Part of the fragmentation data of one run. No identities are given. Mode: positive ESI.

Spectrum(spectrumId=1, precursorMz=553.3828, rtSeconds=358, peak_mz=np.array([145.1008,195.1329,223.0670,272.1972,277.1761,298.3474,309.2634,442.3025,514.2996,538.5267,542.8908,549.9540,550.4178,550.6303,550.7058,551.4772,551.6311,553.3822]), RelativeIntensity=np.array([1,2,1,1,1,2,1,1,1,1,1,1,1,100,4,1,42,51]))

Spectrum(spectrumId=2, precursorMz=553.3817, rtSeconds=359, peak_mz=np.array([111.0567,121.0952,143.0612,235.9844,298.3482,325.2803,330.7392,366.1666,408.9462,452.1696,515.4573,547.0247,550.4656,550.6279,551.3198,551.5516,551.6328,553.3837]), RelativeIntensity=np.array([1,2,1,1,1,1,1,1,2,2,2,2,2,100,2,3,48,80]))

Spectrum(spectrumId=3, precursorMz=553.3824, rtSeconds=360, peak_mz=np.array([115.1090,298.3474,313.1580,337.1126,364.1434,418.2165,471.3809,512.2790,519.7682,550.4094,550.5374,550.6296,551.2978,551.3782,551.4310,551.5739,551.6318,553.3836]), RelativeIntensity=np.array([2,2,2,2,2,2,3,2,2,3,2,100,2,2,2,3,46,75]))

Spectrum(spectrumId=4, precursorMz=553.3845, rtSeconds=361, peak_mz=np.array([135.0742,147.0795,173.1527,232.1938,243.2330,296.3301,298.3462,299.3482,327.1557,471.3680,535.5154,545.3607,550.3799,550.5531,550.6302,551.3767,551.6323,553.3824]), RelativeIntensity=np.array([2,2,2,2,2,3,2,3,2,4,2,2,2,2,100,2,57,56]))

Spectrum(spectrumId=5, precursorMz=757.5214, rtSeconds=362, peak_mz=np.array([99.0773,108.0801,115.0706,117.0854,137.1019,186.1205,233.1721,311.2974,337.1082,590.3906,621.4061,679.4586,753.4597,755.0245,755.5195,755.6002,755.8403,757.5178]), RelativeIntensity=np.array([2,3,3,6,4,3,2,2,4,3,3,3,3,3,5,24,3,100]))

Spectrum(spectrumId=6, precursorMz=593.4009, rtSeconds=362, peak_mz=np.array([262.2535,265.1911,281.1448,281.2042,309.3279,310.3128,311.3102,327.3371,328.3493,365.1389,405.3549,411.3584,477.7128,481.2794,533.3826,590.4218,591.4652,593.4033]), RelativeIntensity=np.array([6,6,5,5,11,28,7,22,5,5,15,6,5,6,5,6,25,100]))

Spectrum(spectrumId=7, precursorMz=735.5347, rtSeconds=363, peak_mz=np.array([99.0773,108.0828,115.0665,117.0888,137.1060,175.1325,195.1479,204.1538,233.1748,234.1874,262.1949,273.2001,291.2219,367.2746,408.3033,425.3126,733.5016,733.5505]), RelativeIntensity=np.array([29,66,12,60,18,100,21,39,64,17,34,13,14,13,15,20,19,24]))

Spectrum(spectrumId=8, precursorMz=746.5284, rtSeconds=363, peak_mz=np.array([99.0757,101.0912,117.0872,175.1316,186.1211,215.1452,233.1742,235.1596,244.1644,273.1860,302.2084,331.2286,389.2491,447.2916,505.3355,563.3818,621.4216,744.8434]), RelativeIntensity=np.array([32,29,95,55,58,43,40,35,100,68,79,44,30,49,28,40,31,31]))

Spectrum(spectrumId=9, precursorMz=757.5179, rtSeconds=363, peak_mz=np.array([117.0853,175.1290,206.1330,215.1492,244.1659,273.1835,283.2628,302.2033,311.3006,337.1046,349.2459,389.2495,445.2342,755.0256,755.5062,755.5979,756.0034,757.5168]), RelativeIntensity=np.array([3,3,2,2,2,2,2,2,2,3,1,2,2,2,2,14,2,100]))

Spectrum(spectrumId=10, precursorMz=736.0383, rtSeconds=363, peak_mz=np.array([99.0757,101.0941,108.0822,115.0715,117.0865,137.1039,157.1175,166.1258,173.1134,175.1320,204.1541,233.1747,262.1962,291.2151,367.2785,425.3202,599.4489,734.4767]), RelativeIntensity=np.array([44,26,71,12,100,53,50,49,22,82,52,89,42,59,15,17,14,13]))

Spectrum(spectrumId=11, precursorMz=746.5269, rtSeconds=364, peak_mz=np.array([99.0750,101.0913,115.0694,117.0881,157.1008,157.1196,175.1308,185.1142,186.1221,215.1427,244.1638,273.1858,302.2082,389.2514,447.2917,505.3354,563.3762,744.8411]), RelativeIntensity=np.array([32,37,29,50,41,29,50,40,100,84,58,81,67,26,33,38,41,31]))

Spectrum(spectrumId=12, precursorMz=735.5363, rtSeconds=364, peak_mz=np.array([99.0761,101.0914,108.0815,115.0711,117.0878,137.1044,157.1169,166.1240,175.1294,195.1490,204.1558,233.1737,262.1962,283.2640,291.2192,349.2522,425.3147,483.3463]), RelativeIntensity=np.array([48,16,80,56,92,50,35,51,100,21,47,89,48,17,55,24,18,19]))

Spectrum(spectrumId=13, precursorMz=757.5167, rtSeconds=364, peak_mz=np.array([87.0396,115.0730,117.0892,133.0807,157.1192,166.1252,175.1334,186.1135,233.1730,309.2264,365.1332,418.2722,622.4258,755.0446,755.4529,755.5397,755.5942,757.5179]), RelativeIntensity=np.array([1,1,2,1,1,2,2,1,3,1,2,1,1,2,1,5,6,100]))

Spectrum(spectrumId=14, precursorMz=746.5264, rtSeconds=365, peak_mz=np.array([101.0924,115.0721,117.0876,157.1017,157.1204,175.1328,185.1172,186.1217,215.1454,233.1784,244.1663,273.1873,302.2090,447.2948,505.3392,563.3811,621.4107,742.9921]), RelativeIntensity=np.array([37,37,54,39,37,54,35,100,75,47,69,62,66,44,49,45,41,35]))

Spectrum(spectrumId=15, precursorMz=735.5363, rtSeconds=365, peak_mz=np.array([87.0408,99.0764,108.0809,115.0694,117.0871,137.1040,157.1191,166.1264,175.1315,195.1469,204.1529,231.1559,233.1713,262.1974,273.1966,291.2156,320.2321,367.2693]), RelativeIntensity=np.array([24,30,62,35,63,61,26,43,90,23,43,15,100,35,17,31,15,16]))

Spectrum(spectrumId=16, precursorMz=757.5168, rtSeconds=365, peak_mz=np.array([115.0704,117.0854,157.1201,159.1340,166.1236,175.1308,302.2130,302.7147,311.1837,337.1037,338.1095,360.2580,621.4177,755.0397,755.5436,755.6018,755.9785,757.5158]), RelativeIntensity=np.array([1,2,1,1,1,2,1,1,1,4,1,1,1,2,3,7,1,100]))

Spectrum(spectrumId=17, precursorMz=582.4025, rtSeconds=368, peak_mz=np.array([100.0435,109.1057,113.1316,159.1125,173.1541,215.1543,264.1362,338.1181,441.4025,516.0689,542.0063,558.0034,564.5068,579.4513,580.4074,580.4500,580.8027,582.4032]), RelativeIntensity=np.array([1,2,1,1,1,1,1,2,1,1,1,3,1,2,2,2,2,100]))

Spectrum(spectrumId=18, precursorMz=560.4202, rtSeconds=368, peak_mz=np.array([99.0748,115.0720,115.1072,117.0880,118.0956,173.1477,175.1301,176.1428,180.1640,207.1314,233.1707,245.1403,282.2771,291.2333,293.9485,503.9377,557.4448,558.4318]), RelativeIntensity=np.array([17,13,24,100,22,22,66,19,9,10,24,13,12,9,13,10,21,11]))

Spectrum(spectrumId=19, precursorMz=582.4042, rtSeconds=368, peak_mz=np.array([121.0623,173.1557,209.1448,233.1676,235.2518,261.2386,267.1277,296.1978,307.1845,307.8602,337.1051,525.0596,558.0198,561.4946,561.5282,579.4246,579.9156,582.4038]), RelativeIntensity=np.array([2,2,1,2,1,1,2,1,1,1,3,1,2,2,2,2,2,100]))

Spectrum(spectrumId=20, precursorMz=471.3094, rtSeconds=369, peak_mz=np.array([113.1306,173.1282,237.1155,241.0507,264.0909,282.1275,284.8285,309.1323,334.1749,375.3718,405.7253,419.2314,434.7970,451.3906,468.9907,469.2817,469.3923,471.3073]), RelativeIntensity=np.array([4,6,4,3,4,4,4,3,5,4,4,4,5,4,4,5,25,100]))

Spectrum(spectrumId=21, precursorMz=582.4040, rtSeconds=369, peak_mz=np.array([115.1027,139.1153,214.1604,215.1214,227.2016,267.1564,327.2534,365.1330,493.3709,497.2063,552.0721,561.5096,566.5123,578.6735,579.4246,579.9443,580.6601,582.4039]), RelativeIntensity=np.array([2,2,3,2,3,2,12,2,2,2,2,2,3,2,2,2,2,100]))

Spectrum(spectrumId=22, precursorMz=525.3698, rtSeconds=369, peak_mz=np.array([139.0933,216.0869,253.1432,255.2315,260.0698,267.2451,272.1538,276.1169,311.1458,329.1513,336.7717,385.2123,386.2194,387.2295,388.2332,522.6044,523.6019,525.3652]), RelativeIntensity=np.array([8,17,8,11,23,8,15,8,16,24,8,11,53,100,20,39,29,52]))

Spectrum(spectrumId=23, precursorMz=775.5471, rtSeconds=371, peak_mz=np.array([117.0869,175.1284,185.1124,186.1219,215.1428,244.1662,273.1838,311.2162,331.2350,338.1088,389.2639,447.2894,448.2935,503.3163,505.3335,563.3770,677.4514,737.4996]), RelativeIntensity=np.array([74,44,40,97,100,44,61,36,34,32,28,46,35,33,47,44,27,33]))

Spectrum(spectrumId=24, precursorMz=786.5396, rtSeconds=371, peak_mz=np.array([224.1592,233.1768,291.2203,302.2073,365.1409,366.1369,445.2299,782.6379,783.5410,783.6234,783.6490,783.8741,784.0598,784.2003,784.5325,784.5939,785.0375,786.5395]), RelativeIntensity=np.array([4,3,3,5,6,3,5,3,8,4,5,12,3,11,8,4,3,100]))

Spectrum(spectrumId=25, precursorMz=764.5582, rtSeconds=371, peak_mz=np.array([87.0392,101.0896,108.0847,115.0698,117.0869,137.1039,157.1210,175.1303,204.1528,233.1732,234.1784,262.1894,291.2167,320.2346,367.2719,407.3036,483.3605,762.5510]), RelativeIntensity=np.array([15,18,22,52,70,65,45,100,45,77,16,22,27,19,21,15,17,24]))

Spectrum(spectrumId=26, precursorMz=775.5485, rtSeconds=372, peak_mz=np.array([117.0856,157.1040,175.1344,185.1158,186.1225,215.1431,233.1738,243.1576,244.1642,273.1867,302.2094,331.2281,389.2538,447.2913,505.3315,563.3790,621.4196,679.4606]), RelativeIntensity=np.array([59,29,45,29,60,100,57,33,97,83,84,38,41,40,39,37,37,43]))

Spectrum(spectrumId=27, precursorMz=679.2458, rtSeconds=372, peak_mz=np.array([115.0749,117.0845,244.1675,247.8372,267.1689,271.1989,337.1054,338.1094,338.2249,365.0584,365.1357,366.1333,367.1497,467.3170,642.4491,675.5399,675.9395,677.4833]), RelativeIntensity=np.array([2,5,2,2,2,2,45,11,2,3,100,20,2,4,2,2,2,4]))

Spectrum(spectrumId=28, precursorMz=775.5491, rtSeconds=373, peak_mz=np.array([81.0260,117.0867,157.1215,175.1308,186.1222,215.1438,233.1748,244.1666,273.1866,302.2081,331.2269,389.2493,447.2962,505.3357,563.3745,621.4213,679.4592,772.0161]), RelativeIntensity=np.array([26,61,38,60,100,80,40,90,78,71,31,33,46,34,54,29,31,32]))

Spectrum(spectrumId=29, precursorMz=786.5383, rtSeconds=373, peak_mz=np.array([115.0751,186.1226,215.1644,233.1754,244.1668,331.2266,365.1355,366.1346,604.5316,621.4080,782.6224,783.5426,783.8705,784.0677,784.2106,784.5681,784.8712,786.5385]), RelativeIntensity=np.array([2,2,1,2,3,2,3,2,1,1,3,7,4,4,4,6,2,100]))

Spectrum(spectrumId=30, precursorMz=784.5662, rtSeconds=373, peak_mz=np.array([117.0870,186.1233,215.1465,273.1844,302.2086,331.2225,331.7321,365.1368,409.2691,447.2984,525.3460,604.5270,621.4189,679.4508,729.9272,781.6146,782.6071,784.5558]), RelativeIntensity=np.array([14,24,14,16,13,12,11,25,11,13,9,9,18,12,11,100,42,39]))

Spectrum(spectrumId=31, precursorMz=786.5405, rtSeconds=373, peak_mz=np.array([117.0878,186.1196,233.1792,331.2277,365.1381,389.2545,505.3272,563.3749,604.5265,782.6333,783.5354,783.8697,784.0560,784.2093,784.5458,784.6264,784.8847,786.5381]), RelativeIntensity=np.array([1,2,1,2,2,1,2,1,2,1,6,6,4,4,4,1,1,100]))

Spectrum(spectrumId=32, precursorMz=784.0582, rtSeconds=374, peak_mz=np.array([117.0872,175.1328,233.1058,234.1770,273.1889,337.1055,365.1367,366.1401,447.2867,517.9681,563.3799,737.0603,755.2303,773.5522,780.5288,780.6129,781.6157,784.0590]), RelativeIntensity=np.array([17,23,13,14,22,18,42,24,17,14,14,13,14,13,16,14,100,56]))

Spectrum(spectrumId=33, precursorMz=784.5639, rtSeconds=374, peak_mz=np.array([99.0750,117.0885,175.1471,215.1445,273.1919,291.2243,365.1305,366.1367,371.2393,389.2503,563.3698,563.4030,622.4331,769.3431,781.6106,782.2352,782.6163,784.5525]), RelativeIntensity=np.array([24,13,12,13,22,14,13,17,13,13,15,15,15,13,100,22,97,78]))

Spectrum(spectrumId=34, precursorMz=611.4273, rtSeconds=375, peak_mz=np.array([101.0910,114.9839,117.0872,137.1047,185.1343,249.0756,268.9728,272.1939,345.3012,355.2225,423.3607,424.3687,447.2762,453.3683,582.4008,609.5078,609.6230,611.4236]), RelativeIntensity=np.array([3,4,5,3,4,4,3,6,3,5,31,10,3,3,3,5,4,100]))

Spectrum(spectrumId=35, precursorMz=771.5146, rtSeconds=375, peak_mz=np.array([99.0751,115.0723,117.0882,157.1025,175.1345,186.1234,214.1380,215.1458,233.1755,244.1634,273.1873,389.2505,447.2989,505.3361,563.3758,621.4227,769.6757,771.5165]), RelativeIntensity=np.array([49,27,63,30,29,98,26,55,45,45,43,26,29,52,36,43,64,100]))

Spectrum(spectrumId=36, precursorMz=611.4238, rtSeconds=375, peak_mz=np.array([83.0765,108.0792,159.1178,188.1115,197.1287,233.1750,271.0276,323.2621,335.3993,423.3680,433.3049,523.0196,541.6321,586.3048,608.9446,609.4549,609.5005,611.4243]), RelativeIntensity=np.array([2,3,3,3,3,3,3,5,3,6,3,3,2,3,5,7,3,100]))

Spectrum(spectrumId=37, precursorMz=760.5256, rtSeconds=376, peak_mz=np.array([87.0408,108.0823,115.0703,117.0866,137.1028,157.1252,166.1267,175.1323,177.1098,204.1508,215.1629,233.1747,287.1827,291.2173,320.2324,425.3170,445.2343,580.5292]), RelativeIntensity=np.array([20,65,25,100,68,39,68,92,21,30,28,63,25,35,22,18,19,19]))

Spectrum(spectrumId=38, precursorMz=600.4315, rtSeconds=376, peak_mz=np.array([81.0252,101.0953,115.1072,117.0878,159.1338,173.1521,174.1604,185.1305,214.1556,231.1911,243.1770,273.2038,289.2438,358.2367,365.1373,366.1526,369.6957,429.2859]), RelativeIntensity=np.array([44,15,31,23,14,100,11,30,57,18,31,12,12,15,11,11,11,17]))

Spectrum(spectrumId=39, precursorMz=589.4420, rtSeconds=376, peak_mz=np.array([115.1083,117.0874,173.1567,175.1297,177.1031,203.1629,213.0042,233.1562,233.1804,255.2295,327.3338,436.2820,456.0060,558.0204,586.0489,587.0525,587.5276,587.5636]), RelativeIntensity=np.array([26,100,28,94,10,20,9,10,17,9,10,10,11,28,38,9,9,10]))

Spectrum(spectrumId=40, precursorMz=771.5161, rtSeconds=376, peak_mz=np.array([101.0922,117.0880,157.0991,175.1323,186.1231,215.1431,244.1638,272.1740,273.1837,302.2171,389.2546,447.3000,563.3756,621.4213,679.4678,769.5367,769.6750,771.5125]), RelativeIntensity=np.array([10,17,14,11,14,22,11,17,20,13,13,12,15,12,14,10,38,100]))

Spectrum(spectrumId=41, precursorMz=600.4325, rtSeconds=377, peak_mz=np.array([81.0246,115.1078,117.0867,173.1533,175.1275,185.1332,214.1526,215.1584,231.1958,232.2012,233.1711,243.1745,261.1052,272.1906,289.2367,369.2618,371.2384,597.4066]), RelativeIntensity=np.array([49,100,30,66,21,77,81,11,32,12,25,36,12,25,14,10,21,11]))

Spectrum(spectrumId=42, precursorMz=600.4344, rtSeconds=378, peak_mz=np.array([81.0248,115.1078,117.0877,173.1502,175.1263,185.1333,203.1586,214.1550,215.1482,231.1942,233.1735,243.1759,272.1956,289.2362,365.1361,366.1503,369.2628,429.2776]), RelativeIntensity=np.array([46,73,39,94,19,92,16,100,13,14,39,58,39,20,37,13,19,21]))

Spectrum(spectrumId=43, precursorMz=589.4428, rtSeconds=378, peak_mz=np.array([99.0742,108.0764,115.1068,117.0861,173.1503,174.1509,175.1302,233.1722,249.1357,291.2202,328.3418,334.2352,365.1790,467.2156,558.0105,586.0439,586.0875,587.4387]), RelativeIntensity=np.array([11,12,73,100,62,15,84,48,14,13,13,11,12,11,20,36,17,20]))

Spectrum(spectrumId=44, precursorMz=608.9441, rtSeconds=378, peak_mz=np.array([116.0771,117.0893,132.1019,138.0518,173.1455,178.1168,195.8013,214.1608,327.2379,337.1023,356.0595,365.1396,453.3371,476.3928,497.9903,523.2003,580.4872,608.9491]), RelativeIntensity=np.array([41,72,54,45,100,48,42,71,41,80,39,48,39,46,49,54,54,70]))

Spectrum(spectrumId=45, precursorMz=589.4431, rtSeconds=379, peak_mz=np.array([99.0746,115.0778,115.1087,117.0866,137.1097,173.1528,175.1313,176.1333,188.9816,203.1568,232.1847,233.1733,309.2316,337.1041,558.0305,585.5273,586.0479,587.0621]), RelativeIntensity=np.array([8,11,71,75,8,35,100,15,12,10,14,30,9,13,23,9,38,16]))

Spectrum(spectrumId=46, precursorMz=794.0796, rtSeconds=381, peak_mz=np.array([87.0365,108.0823,115.0694,117.0861,137.1042,145.1194,157.1178,166.1282,175.1297,204.1511,233.1718,251.1836,262.1948,291.2153,292.2203,309.2306,320.7426,407.3032]), RelativeIntensity=np.array([18,55,24,22,29,30,21,14,100,25,54,15,27,27,14,17,13,23]))

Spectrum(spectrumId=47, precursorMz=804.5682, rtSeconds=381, peak_mz=np.array([99.0770,101.0927,117.0878,157.1194,175.1316,186.1207,215.1443,233.1760,244.1634,273.1860,302.2095,331.2278,447.2923,505.3258,563.3754,621.4128,679.4619,737.4985]), RelativeIntensity=np.array([47,42,93,38,57,100,55,45,82,82,42,49,58,62,56,63,45,38]))

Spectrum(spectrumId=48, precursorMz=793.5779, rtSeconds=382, peak_mz=np.array([87.0399,101.0927,108.0827,115.0715,117.0878,137.1050,145.1206,157.1171,166.1232,175.1305,195.1465,204.1531,224.1703,233.1741,262.1955,291.2178,425.3106,483.3496]), RelativeIntensity=np.array([21,23,68,34,76,46,33,43,51,100,30,25,21,77,29,78,25,28]))

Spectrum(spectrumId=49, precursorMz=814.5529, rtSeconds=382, peak_mz=np.array([117.0872,157.1051,204.1786,215.1420,233.1658,244.1667,291.2177,331.2286,337.1094,355.0689,389.2440,505.3351,621.4235,652.5828,663.4414,737.5005,812.5765,814.5508]), RelativeIntensity=np.array([12,18,10,13,10,10,9,12,10,11,17,10,15,13,11,11,12,100]))

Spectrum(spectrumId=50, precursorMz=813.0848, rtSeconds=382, peak_mz=np.array([99.0767,145.1182,224.1742,233.1769,244.1655,273.1853,331.7284,360.2845,389.2516,447.3025,467.3087,505.3348,561.3286,563.3728,621.4235,678.7765,773.1558,811.5140]), RelativeIntensity=np.array([46,92,37,70,100,70,37,38,38,38,38,45,41,63,50,43,39,48]))

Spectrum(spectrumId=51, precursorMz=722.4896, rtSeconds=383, peak_mz=np.array([117.0879,327.0822,383.1407,439.2031,440.2120,495.2663,496.2716,551.3310,552.3312,553.3373,607.3878,608.3934,609.3963,663.4534,664.4598,665.4603,685.4363,686.4417]), RelativeIntensity=np.array([3,3,8,9,3,24,7,35,18,3,44,22,4,100,58,13,25,7]))

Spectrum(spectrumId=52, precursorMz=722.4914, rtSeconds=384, peak_mz=np.array([233.1759,291.2123,383.1385,439.2054,440.2073,495.2645,496.2658,497.2688,551.3289,552.3315,607.3914,608.3962,609.3938,663.4536,664.4567,665.4595,685.4377,686.4431]), RelativeIntensity=np.array([1,1,3,9,3,9,3,1,19,8,33,14,3,100,47,11,18,5]))

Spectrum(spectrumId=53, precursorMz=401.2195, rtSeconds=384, peak_mz=np.array([159.9779,262.0452,271.1025,278.0917,299.1624,327.9801,347.9843,352.6779,353.1795,353.6784,354.1747,354.6881,368.0002,378.0044,389.7106,391.2166,399.2608,399.3059]), RelativeIntensity=np.array([12,12,12,11,13,11,13,100,72,48,14,16,24,19,13,13,11,82]))

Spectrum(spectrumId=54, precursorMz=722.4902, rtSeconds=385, peak_mz=np.array([233.1757,383.1382,384.1466,439.2060,440.2079,495.2676,496.2712,551.3307,552.3312,607.3929,608.3954,609.3940,663.4554,664.4575,665.4573,666.4603,685.4366,686.4371]), RelativeIntensity=np.array([2,3,2,6,2,15,7,23,8,31,13,3,100,44,8,2,19,4]))

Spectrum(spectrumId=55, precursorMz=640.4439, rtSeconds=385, peak_mz=np.array([137.1041,167.0681,173.1518,214.1522,217.1217,268.0920,283.2706,321.1588,337.1027,411.3684,423.1996,460.2745,489.3588,631.2037,637.5251,638.4803,638.7435,640.4445]), RelativeIntensity=np.array([4,2,6,3,2,3,4,3,9,4,4,3,3,3,7,8,5,100]))

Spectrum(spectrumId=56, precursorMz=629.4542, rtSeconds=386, peak_mz=np.array([81.0255,115.1079,117.0855,173.1512,185.1339,214.1514,231.1945,233.1718,243.1797,272.2013,299.2539,301.2235,371.2360,427.3047,429.2786,445.3088,485.3420,627.2725]), RelativeIntensity=np.array([32,55,19,100,75,48,22,14,15,16,13,14,16,12,12,12,15,12]))

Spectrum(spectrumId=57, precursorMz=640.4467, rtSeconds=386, peak_mz=np.array([115.0770,139.0944,205.1606,207.1431,244.1681,325.1308,325.1988,337.1088,473.2401,509.3179,534.0071,597.3807,621.5241,637.2993,637.5486,637.9565,638.4725,640.4473]), RelativeIntensity=np.array([2,2,2,2,2,2,4,6,2,2,3,2,2,2,5,4,4,100]))

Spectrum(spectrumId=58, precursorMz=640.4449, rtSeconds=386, peak_mz=np.array([115.1059,117.0885,173.1304,173.1564,175.1304,185.1371,206.1370,214.1524,243.1379,243.1757,272.1925,325.2021,335.1450,637.9479,637.9878,638.4663,638.6377,640.4425]), RelativeIntensity=np.array([2,2,2,2,2,5,2,4,2,3,1,5,2,2,3,3,2,100]))

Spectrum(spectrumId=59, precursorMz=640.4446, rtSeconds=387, peak_mz=np.array([81.0251,101.0925,115.1130,117.0825,139.0469,173.1601,175.1293,243.1684,272.1995,325.1983,326.1866,327.2032,337.1063,620.5231,637.9672,638.5013,638.5478,640.4444]), RelativeIntensity=np.array([1,1,1,1,1,1,1,1,2,3,1,1,2,2,6,2,1,100]))

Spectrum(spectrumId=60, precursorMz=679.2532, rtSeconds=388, peak_mz=np.array([117.0874,175.1329,247.8315,284.1835,337.1049,338.1073,365.1364,366.1393,367.1453,380.2478,384.1615,409.2557,438.2861,467.3204,488.3367,657.9076,663.4526,677.4788]), RelativeIntensity=np.array([3,2,2,2,37,9,100,32,4,2,2,2,2,3,2,2,6,2]))

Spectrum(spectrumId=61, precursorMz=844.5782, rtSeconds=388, peak_mz=np.array([117.0889,215.0207,228.8101,337.1125,365.1359,413.2688,457.3384,736.4833,826.4750,837.7448,841.5626,841.6646,841.9233,842.2517,842.5784,842.6135,843.0618,844.5786]), RelativeIntensity=np.array([13,9,10,10,14,9,10,9,10,10,23,11,10,16,20,19,13,100]))

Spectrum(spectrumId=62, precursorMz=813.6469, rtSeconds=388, peak_mz=np.array([117.0884,243.1640,265.1877,283.2707,306.0608,325.2180,337.0948,355.0668,365.1334,382.8384,437.2797,592.5308,703.1844,794.5338,810.6895,811.5118,811.5628,813.6431]), RelativeIntensity=np.array([8,4,3,3,4,3,4,4,9,3,3,3,3,4,3,8,5,100]))

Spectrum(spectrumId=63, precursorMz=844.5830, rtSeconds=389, peak_mz=np.array([101.0889,115.0723,117.0894,157.0982,311.7983,324.6837,355.3403,418.2930,518.0020,807.3052,840.6622,841.5721,841.6562,842.0909,842.2375,842.6049,842.6537,844.5794]), RelativeIntensity=np.array([5,6,5,4,5,6,4,5,4,5,6,7,5,6,4,9,6,100]))

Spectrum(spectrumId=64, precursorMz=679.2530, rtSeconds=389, peak_mz=np.array([197.1113,221.1104,247.8241,286.8546,302.7222,337.1042,338.1053,353.2774,365.1359,366.1383,367.1444,389.2541,467.3157,607.3823,621.4200,663.4526,676.8096,677.4815]), RelativeIntensity=np.array([2,3,2,2,2,38,11,2,100,31,3,5,2,2,2,2,2,2]))

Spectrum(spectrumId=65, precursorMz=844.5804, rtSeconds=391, peak_mz=np.array([157.1000,175.1342,186.1231,215.1439,273.1795,499.3524,737.5200,738.5036,778.4836,840.6613,841.5773,841.6273,841.6680,841.9000,842.0952,842.2351,842.6058,844.5796]), RelativeIntensity=np.array([6,4,4,5,3,4,4,4,3,5,7,3,5,3,10,4,7,100]))

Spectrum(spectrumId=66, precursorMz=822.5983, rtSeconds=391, peak_mz=np.array([87.0383,99.0772,101.0933,108.0805,115.0697,117.0872,137.1024,157.1216,175.1325,176.1334,204.1568,217.1804,229.1350,233.1742,262.1946,291.2152,425.3082,820.5968]), RelativeIntensity=np.array([11,19,17,41,27,26,12,30,50,14,23,12,13,100,38,30,13,13]))

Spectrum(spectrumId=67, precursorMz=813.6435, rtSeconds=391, peak_mz=np.array([137.1041,177.1133,187.1185,242.0202,283.2630,309.2817,337.1021,365.1330,475.2964,484.3203,488.3223,497.3327,499.3423,500.3377,809.6831,810.6932,811.6326,813.6415]), RelativeIntensity=np.array([3,4,3,3,7,3,4,4,4,3,4,4,10,4,7,3,14,100]))

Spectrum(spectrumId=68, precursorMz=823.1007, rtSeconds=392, peak_mz=np.array([87.0398,99.0751,101.0917,108.0811,115.0757,117.0873,137.1020,157.1195,166.1253,175.1310,195.1504,204.1534,233.1741,262.1965,291.2168,349.2611,367.2776,425.3145]), RelativeIntensity=np.array([22,34,19,54,36,55,38,39,22,83,17,44,100,32,62,16,14,17]))

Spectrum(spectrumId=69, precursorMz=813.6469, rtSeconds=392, peak_mz=np.array([99.0753,139.1007,175.1306,186.1217,200.1176,215.1552,283.2528,299.0665,309.2882,344.8966,375.2933,438.7809,496.3307,499.3441,619.3653,809.6822,811.6025,813.6423]), RelativeIntensity=np.array([3,2,8,2,8,3,7,4,3,4,3,4,3,4,3,3,6,100]))

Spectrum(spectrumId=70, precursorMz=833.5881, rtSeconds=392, peak_mz=np.array([117.0864,157.1202,175.1332,186.1236,215.1443,244.1651,273.1866,302.2079,331.2267,389.2516,505.3414,563.3768,621.4164,679.4575,737.4932,829.5534,830.0577,830.5593]), RelativeIntensity=np.array([53,36,64,55,80,83,100,74,39,49,40,45,33,40,40,64,67,52]))

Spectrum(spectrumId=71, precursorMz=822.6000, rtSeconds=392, peak_mz=np.array([87.0398,99.0752,108.0829,115.0719,117.0871,137.1036,157.1230,166.1258,175.1294,176.1338,195.1459,233.1738,262.1937,291.2151,291.7191,367.2684,425.3113,541.3965]), RelativeIntensity=np.array([17,30,46,26,69,44,26,41,100,22,18,83,41,39,25,38,22,18]))

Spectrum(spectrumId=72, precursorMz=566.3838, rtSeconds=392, peak_mz=np.array([117.0882,120.0375,121.0603,135.0788,137.0572,138.0510,163.0702,179.0658,249.1824,277.1942,281.2892,291.1958,292.1967,293.2075,299.3067,310.3100,337.1002,564.6520]), RelativeIntensity=np.array([2,6,7,4,12,12,4,6,13,3,2,100,22,3,3,3,3,2]))

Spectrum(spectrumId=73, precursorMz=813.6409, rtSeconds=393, peak_mz=np.array([175.1299,200.1222,203.1273,233.1752,247.8294,261.1364,283.2896,299.0605,307.2614,309.2761,337.1001,365.1329,388.7446,409.2646,809.6833,811.0536,811.6138,813.6427]), RelativeIntensity=np.array([4,4,9,4,3,3,5,4,4,5,7,7,3,3,4,4,8,100]))

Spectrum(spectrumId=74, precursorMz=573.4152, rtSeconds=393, peak_mz=np.array([183.1129,236.0917,241.1923,247.0418,251.0330,261.1260,294.2066,337.1035,338.0747,365.1438,413.3792,476.2674,570.7145,571.0541,571.1363,571.3961,571.7191,573.4116]), RelativeIntensity=np.array([4,4,6,4,4,5,4,6,4,4,5,4,41,44,8,16,11,100]))

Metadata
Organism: Homo sapiens
Mass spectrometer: maXis
Clinical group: healthy
Material: skin
Dataset: DrugMetabolism
Keywords: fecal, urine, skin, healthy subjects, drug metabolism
